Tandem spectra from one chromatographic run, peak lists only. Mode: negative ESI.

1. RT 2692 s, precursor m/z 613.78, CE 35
m/z (Th)	INTENSITY
567.70	100
595.66	59
584.96	30
569.92	21
517.71	18
436.12	17
499.94	17
539.93	16
465.18	10
550.95	10
580.98	9
449.62	7
477.71	6
584.19	6
569.05	6
522.28	5
596.51	4
589.72	2

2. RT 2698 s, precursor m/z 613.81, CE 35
m/z (Th)	INTENSITY
595.65	100
598.75	50
605.94	46
577.97	40
542.54	38
445.54	30
567.15	29
525.52	28
568.15	27
590.29	26
604.81	26
581.12	25
504.85	22
495.23	20
540.73	19
562.58	19
544.59	18
592.87	18
576.81	16
357.35	16
596.50	13
260.85	12

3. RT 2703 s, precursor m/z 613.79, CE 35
m/z (Th)	INTENSITY
567.06	100
595.76	94
592.60	87
594.98	73
581.93	61
603.93	53
590.38	52
423.12	32
533.49	31
553.07	29
613.85	27
484.23	27
520.91	25
411.51	22
572.84	22
576.91	21
567.75	17
469.37	16
596.89	15
403.35	14
406.90	14
604.54	12

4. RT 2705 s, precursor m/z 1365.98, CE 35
m/z (Th)	INTENSITY
1206.03	100
1177.23	71

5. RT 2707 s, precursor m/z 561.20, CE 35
m/z (Th)	INTENSITY
515.15	100
543.08	58
552.50	56
543.89	50
532.54	26
437.02	19
516.48	17
540.72	16
499.83	15
528.35	12
242.38	11
487.00	10
497.22	8
428.76	8
525.85	8
272.96	7
519.97	7
507.26	6
313.04	5
545.10	5

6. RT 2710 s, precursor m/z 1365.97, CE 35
m/z (Th)	INTENSITY
1347.96	100
1106.21	100
1190.77	95

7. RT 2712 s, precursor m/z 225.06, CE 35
m/z (Th)	INTENSITY
207.03	100
209.00	7

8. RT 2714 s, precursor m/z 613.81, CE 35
m/z (Th)	INTENSITY
595.80	100
591.15	95
447.46	85
567.87	73
575.12	59
567.12	52
558.39	48
578.15	46
613.87	36
596.86	33
503.40	29
199.27	22
604.04	21
371.40	21
548.97	20
314.08	19
357.15	19
522.15	18
598.88	16
307.13	16
334.38	16
545.66	14

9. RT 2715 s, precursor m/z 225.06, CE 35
m/z (Th)	INTENSITY
207.09	100
209.16	4
181.01	2

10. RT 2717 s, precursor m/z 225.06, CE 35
m/z (Th)	INTENSITY
207.11	100
209.10	3

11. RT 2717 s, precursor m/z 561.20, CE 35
m/z (Th)	INTENSITY
543.07	100
552.58	57
514.68	55
537.97	36
551.41	31
490.80	29
515.47	21
517.56	18
411.74	16
492.96	14
463.08	14
546.22	13
538.75	12
468.10	10
496.86	9
461.23	9
544.20	8
304.29	7
512.55	7
542.16	7
481.12	6
455.02	5

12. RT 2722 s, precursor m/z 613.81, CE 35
m/z (Th)	INTENSITY
595.75	100
582.21	82
566.93	59
569.94	51
521.00	45
525.87	17
610.24	16
274.04	16
552.06	15
523.28	15
594.98	15
592.53	14
596.50	14
590.07	13
517.57	11
568.18	11
497.16	9
568.97	9
394.35	8
575.12	8
539.47	8
505.17	7

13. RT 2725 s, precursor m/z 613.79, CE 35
m/z (Th)	INTENSITY
595.26	100
586.47	93
582.36	81
596.18	50
516.97	48
577.83	47
566.89	43
503.01	41
467.83	34
590.23	23
526.40	21
294.03	18
560.70	16
545.99	15
543.28	14
584.62	14
271.05	14
483.53	12
578.50	12
478.96	12
435.18	11
296.83	9

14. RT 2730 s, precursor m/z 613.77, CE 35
m/z (Th)	INTENSITY
567.04	100
584.07	91
594.96	85
427.48	76
604.58	53
567.94	49
523.89	45
611.94	43
595.69	43
565.03	37
297.81	33
456.96	33
590.46	21
547.14	19
478.00	19
514.01	17
587.25	14
317.05	13
493.99	12
412.91	9
546.46	9

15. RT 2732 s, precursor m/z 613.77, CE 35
m/z (Th)	INTENSITY
586.15	100
613.51	82
578.08	60
594.81	48
565.56	47
465.19	36
529.96	31
541.37	20
383.54	19
588.58	14
230.07	13
570.00	12
386.14	11
604.31	10
404.77	10
595.82	10
596.84	8
591.04	8

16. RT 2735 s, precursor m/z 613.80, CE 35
m/z (Th)	INTENSITY
399.13	100
551.83	94
558.07	87
567.93	60
596.04	56
585.56	49
524.98	47
595.41	39
510.04	36
599.60	34
590.39	32
529.21	21
565.66	17
569.35	16
526.19	15
506.90	14
504.13	14
366.31	11
553.35	10
259.02	10
445.34	9
573.95	9

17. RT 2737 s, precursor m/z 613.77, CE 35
m/z (Th)	INTENSITY
595.09	100
566.70	64
521.37	46
562.03	43
567.79	42
553.99	42
575.90	41
485.48	37
595.89	26
568.97	25
549.86	25
262.69	20
529.29	18
541.69	17
246.21	16
581.22	14
499.65	13
421.12	13
570.27	10
340.07	10
354.84	9
512.13	9

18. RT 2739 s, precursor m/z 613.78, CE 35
m/z (Th)	INTENSITY
595.98	100
595.02	72
567.02	34
578.05	24
567.73	19
524.85	18
592.71	18
579.67	16
366.47	16
312.16	13
539.49	13
285.97	12
414.18	11
505.83	7
613.70	7
517.34	7
540.94	6
586.90	6
387.10	5
597.04	5
605.05	4
585.31	4

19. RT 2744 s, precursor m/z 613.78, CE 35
m/z (Th)	INTENSITY
568.05	100
604.28	94
427.16	73
595.38	51
549.16	33
569.12	32
567.35	29
598.77	22
517.51	21
539.70	19
444.30	16
606.82	13
587.80	13
581.82	11
553.68	10
596.33	9
466.96	8
251.07	8
544.68	5
577.31	3

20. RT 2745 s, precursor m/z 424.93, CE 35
m/z (Th)	INTENSITY
378.93	100
406.46	91
350.75	71
408.19	58
407.30	48
365.20	37
248.83	33
415.56	33
253.25	30
334.92	30
380.92	25
336.80	20
367.31	18
397.10	17
211.10	16
240.87	15
357.11	14
344.21	13
389.26	13
409.99	13
408.95	13
338.86	11

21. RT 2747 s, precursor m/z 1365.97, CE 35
m/z (Th)	INTENSITY
1346.95	100
1205.90	75

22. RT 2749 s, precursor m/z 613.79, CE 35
m/z (Th)	INTENSITY
567.15	100
567.89	48
490.47	44
595.97	43
592.29	42
590.14	36
595.34	35
550.87	33
507.61	28
577.09	26
594.51	22
451.44	22
587.83	20
586.75	19
569.01	15
541.87	14
442.31	12
527.85	10
570.09	10
581.78	7
270.95	6

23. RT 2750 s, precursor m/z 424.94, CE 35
m/z (Th)	INTENSITY
378.98	100
380.67	85
406.94	81
381.37	40
388.24	38
350.94	34
387.34	33
345.16	33
340.84	28
234.83	23
389.26	23
333.32	21
409.22	19
328.69	18
399.09	17
352.98	16
386.23	15
295.06	14
362.44	13
402.73	13
357.00	12
364.85	9

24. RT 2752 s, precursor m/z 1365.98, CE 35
m/z (Th)	INTENSITY
1347.34	100
1205.61	18

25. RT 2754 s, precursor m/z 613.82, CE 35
m/z (Th)	INTENSITY
565.12	100
566.25	73
604.36	68
595.45	58
560.47	48
576.96	31
596.97	31
598.90	29
517.16	27
578.89	27
578.25	25
582.21	21
567.77	20
569.05	18
541.05	16
567.05	15
569.78	14
547.43	14
492.02	13
545.11	13
478.12	9

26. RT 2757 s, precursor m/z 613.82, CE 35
m/z (Th)	INTENSITY
595.70	100
605.45	89
517.61	88
566.96	78
568.10	72
569.46	68
339.58	66
570.58	57
599.68	51
455.05	48
524.26	45
287.30	40
578.12	38
546.39	36
410.44	36
553.21	33
486.40	32
604.35	30
429.21	28
560.33	28
504.54	26
589.96	26

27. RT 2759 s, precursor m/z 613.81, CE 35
m/z (Th)	INTENSITY
590.44	100
595.98	67
567.99	47
587.36	45
512.21	43
574.60	42
582.23	38
578.01	36
567.13	32
595.13	32
527.29	32
517.20	31
481.75	30
470.14	29
585.35	27
534.42	26
569.79	25
570.42	25
525.26	23
605.54	22
456.21	20
571.34	20

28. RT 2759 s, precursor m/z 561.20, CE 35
m/z (Th)	INTENSITY
542.96	100
515.07	42
543.72	40
516.12	36
330.58	34
531.07	32
489.35	19
504.81	18
516.90	18
533.15	17
363.18	15
497.13	12
397.22	12
524.99	10
553.06	10
517.88	9
469.46	9
519.98	9
441.23	8
490.15	5
451.22	5
551.68	4

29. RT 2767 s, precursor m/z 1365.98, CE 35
m/z (Th)	INTENSITY
1206.01	100

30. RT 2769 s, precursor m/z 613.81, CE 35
m/z (Th)	INTENSITY
567.78	100
605.08	71
595.91	65
569.82	48
603.94	37
481.11	31
551.44	30
556.12	27
594.80	26
275.37	16
541.45	16
526.95	13
568.98	11
545.12	8
590.95	4

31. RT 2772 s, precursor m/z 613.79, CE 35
m/z (Th)	INTENSITY
595.28	100
569.52	92
572.71	66
412.00	56
523.99	56
567.53	45
549.07	44
499.45	42
480.14	37
613.90	35
541.08	28
555.14	27
351.17	23
364.94	21
525.38	20
464.09	17
507.94	15
461.68	14
532.85	10
581.15	9
386.86	9
577.36	8

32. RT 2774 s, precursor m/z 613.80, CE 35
m/z (Th)	INTENSITY
551.11	100
590.50	74
595.67	67
568.12	56
569.92	54
567.49	50
477.09	50
559.50	42
528.04	42
355.28	38
409.98	37
539.52	33
542.57	30
598.89	28
546.00	25
468.98	25
555.20	24
513.01	19
531.70	17
595.00	13

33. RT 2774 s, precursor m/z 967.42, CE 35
m/z (Th)	INTENSITY
951.52	100
715.42	47
782.58	46
948.91	38
807.06	32
920.90	26
821.67	17
833.83	17

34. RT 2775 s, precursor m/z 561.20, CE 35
m/z (Th)	INTENSITY
542.96	100
543.98	72
538.03	67
514.80	57
560.82	38
551.57	36
470.97	35
516.79	34
443.94	28
529.57	22
329.67	21
508.08	19
552.89	18
425.03	17
517.79	16
516.03	14
460.80	13
165.18	13
429.54	10
383.24	7
457.88	6

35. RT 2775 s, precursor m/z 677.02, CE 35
m/z (Th)	INTENSITY
658.62	100
638.41	85
608.85	52
630.91	42
596.52	30
298.46	29
581.17	25
653.60	21
631.59	18
641.22	17
623.22	14
633.80	14
606.25	12
632.59	12
515.49	11
576.90	8

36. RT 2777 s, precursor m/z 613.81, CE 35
m/z (Th)	INTENSITY
567.79	100
595.29	78
271.40	43
552.70	38
596.11	33
590.59	32
577.72	31
568.89	26
545.94	23
574.55	23
566.73	22
554.51	21
555.66	17
569.86	17
400.36	17
551.81	13
428.14	10
360.89	8
542.27	8
539.80	8

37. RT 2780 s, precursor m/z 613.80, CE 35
m/z (Th)	INTENSITY
570.38	100
595.11	72
595.81	68
567.94	66
581.31	35
525.86	33
590.97	23
569.18	23
551.45	18
567.21	17
456.82	14
545.00	13
585.39	8
593.63	8
538.88	5
555.24	5
521.21	5
512.07	4

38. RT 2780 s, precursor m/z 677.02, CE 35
m/z (Th)	INTENSITY
653.71	100
630.85	80
658.71	77
645.55	69
520.80	36
644.80	30
676.84	29
589.89	27
660.00	27
632.60	23
559.69	22
576.72	19
429.31	19
631.46	18
614.29	14

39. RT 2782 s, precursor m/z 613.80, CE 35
m/z (Th)	INTENSITY
590.23	100
525.11	93
525.97	80
586.66	71
430.27	57
596.23	26

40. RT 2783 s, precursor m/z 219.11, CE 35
m/z (Th)	INTENSITY
201.05	100
174.98	10
201.88	5
203.10	3
183.05	3

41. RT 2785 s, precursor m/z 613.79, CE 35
m/z (Th)	INTENSITY
592.58	100
603.94	83
569.29	66
595.66	65
583.39	64
551.85	40
604.61	35
530.01	33
605.40	31
577.94	27
368.92	27
590.42	26
507.21	23
533.97	21
411.86	20
523.92	19
529.31	19
549.06	15
511.81	15
514.12	12
449.77	12
545.36	11

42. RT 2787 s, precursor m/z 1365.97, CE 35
m/z (Th)	INTENSITY
1350.61	100
1299.27	71

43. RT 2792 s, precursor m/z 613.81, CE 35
m/z (Th)	INTENSITY
578.35	100
567.63	92
554.47	79
517.25	49
595.10	40
585.48	27
605.02	27
545.85	20

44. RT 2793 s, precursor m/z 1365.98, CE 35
m/z (Th)	INTENSITY
1209.25	100

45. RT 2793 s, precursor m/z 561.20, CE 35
m/z (Th)	INTENSITY
542.82	100
538.74	75
514.70	56
560.87	47
473.60	38
524.06	24
472.40	22
444.95	18
311.19	18
515.43	17
471.14	17
540.94	16
481.64	15
513.29	14
518.96	13
552.10	6
543.51	6
485.23	5

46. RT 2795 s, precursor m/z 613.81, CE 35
m/z (Th)	INTENSITY
595.89	100
578.15	57
595.07	46
466.96	29
523.31	29
486.19	28
373.11	26
585.90	23
546.00	23
567.48	23
527.92	22
534.49	21
603.30	16
570.87	16
590.34	16
545.28	14
568.15	13
507.02	12
495.09	11
584.55	10
569.87	8
376.16	7

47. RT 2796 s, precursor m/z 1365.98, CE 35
m/z (Th)	INTENSITY
1345.91	100
1206.19	85
1319.51	64

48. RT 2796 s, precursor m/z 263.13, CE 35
m/z (Th)	INTENSITY
245.11	100
219.14	39
201.04	12
227.06	5
225.16	3
193.11	3
235.34	3
205.14	2
245.96	2

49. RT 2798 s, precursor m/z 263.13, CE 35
m/z (Th)	INTENSITY
245.12	100
219.06	68
185.13	11
201.06	11
227.09	8
219.92	4
246.07	2
235.06	2

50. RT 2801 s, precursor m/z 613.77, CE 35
m/z (Th)	INTENSITY
595.63	100
355.24	96
483.72	71
427.27	65
544.91	56
311.06	54
578.31	53
604.07	52
569.45	45
581.86	40
524.42	34
596.23	28
576.02	28
539.81	26
466.42	20
607.14	17
538.98	14
587.05	13
530.45	7

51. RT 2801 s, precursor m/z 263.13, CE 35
m/z (Th)	INTENSITY
245.10	100
219.12	44
201.21	16
185.17	11
226.67	5
190.03	3
233.06	2
204.88	2

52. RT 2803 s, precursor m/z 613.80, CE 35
m/z (Th)	INTENSITY
595.85	100
604.39	62
530.72	58
544.50	36
577.65	32
590.87	31
593.10	30
462.03	29
473.52	28
567.25	21
569.89	19
545.98	18
538.44	17
594.86	17
555.13	15
507.37	14
354.99	13
583.82	12
576.81	12
522.33	11
440.04	11
381.91	11

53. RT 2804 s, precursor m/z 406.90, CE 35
m/z (Th)	INTENSITY
311.00	100
388.90	45
292.91	19
361.25	14
363.13	7
393.04	6
371.18	5
359.95	4
291.21	4
343.20	4
212.06	3
319.14	3

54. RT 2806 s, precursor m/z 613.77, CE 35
m/z (Th)	INTENSITY
590.37	100
592.98	87
570.89	70
567.68	59
594.85	49
566.99	44
535.88	40
551.10	37
545.07	36
391.23	36
515.02	34
528.03	30
551.83	30
365.05	24
531.24	19
596.48	16
582.83	16
325.49	14
369.94	13
517.68	11
568.43	8
465.85	7

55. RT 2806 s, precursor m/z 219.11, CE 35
m/z (Th)	INTENSITY
201.14	100
175.02	3

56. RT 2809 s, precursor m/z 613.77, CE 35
m/z (Th)	INTENSITY
567.39	100
551.92	52
517.11	44
610.83	39
585.67	32
596.07	32
537.15	30
568.14	22
604.77	20
591.23	19
595.32	17
541.34	17
355.18	16
578.03	11
568.96	9
525.84	9
324.90	9
557.25	7
517.97	7
534.11	6
603.97	6
546.23	6

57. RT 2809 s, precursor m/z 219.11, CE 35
m/z (Th)	INTENSITY
201.08	100
175.06	7
201.90	6

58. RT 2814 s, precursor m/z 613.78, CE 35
m/z (Th)	INTENSITY
604.58	100
595.15	69
556.72	61
595.81	61
568.02	38
517.17	38
566.95	35
542.10	20
517.82	16
523.85	13
569.63	12
613.85	11
587.04	11
531.10	10
597.91	8
507.09	8
351.33	8
577.91	7
251.25	6
553.53	6
511.82	6
587.71	5

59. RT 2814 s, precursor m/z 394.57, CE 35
m/z (Th)	INTENSITY
348.14	100
377.18	97
338.04	53
349.29	32
176.24	31
323.25	31
359.01	18
333.39	17
367.30	15
295.69	12
321.18	12
376.54	10
307.14	9
312.97	8
350.95	8
358.03	7
298.25	7
299.18	7
385.77	5

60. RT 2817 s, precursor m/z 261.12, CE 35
m/z (Th)	INTENSITY
243.13	100
225.15	41
214.96	8
217.11	7
187.13	4
227.26	2

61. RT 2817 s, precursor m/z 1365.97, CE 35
m/z (Th)	INTENSITY
1336.23	100

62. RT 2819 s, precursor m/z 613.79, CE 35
m/z (Th)	INTENSITY
567.36	100
590.79	53
605.32	44
524.19	38
465.04	37
596.67	36
567.99	27
595.04	27
595.97	27
603.92	26
510.26	26
544.69	25
569.62	25
581.95	22
578.07	18
439.87	16
404.02	15
448.34	9
409.06	9
606.91	8
517.08	6
281.90	6

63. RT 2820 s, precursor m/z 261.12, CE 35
m/z (Th)	INTENSITY
243.16	100
225.16	29
217.07	7
187.15	5
214.99	4

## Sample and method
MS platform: LTQ-FT (Thermo Fisher Scientific)
This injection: a blank or control run
Title: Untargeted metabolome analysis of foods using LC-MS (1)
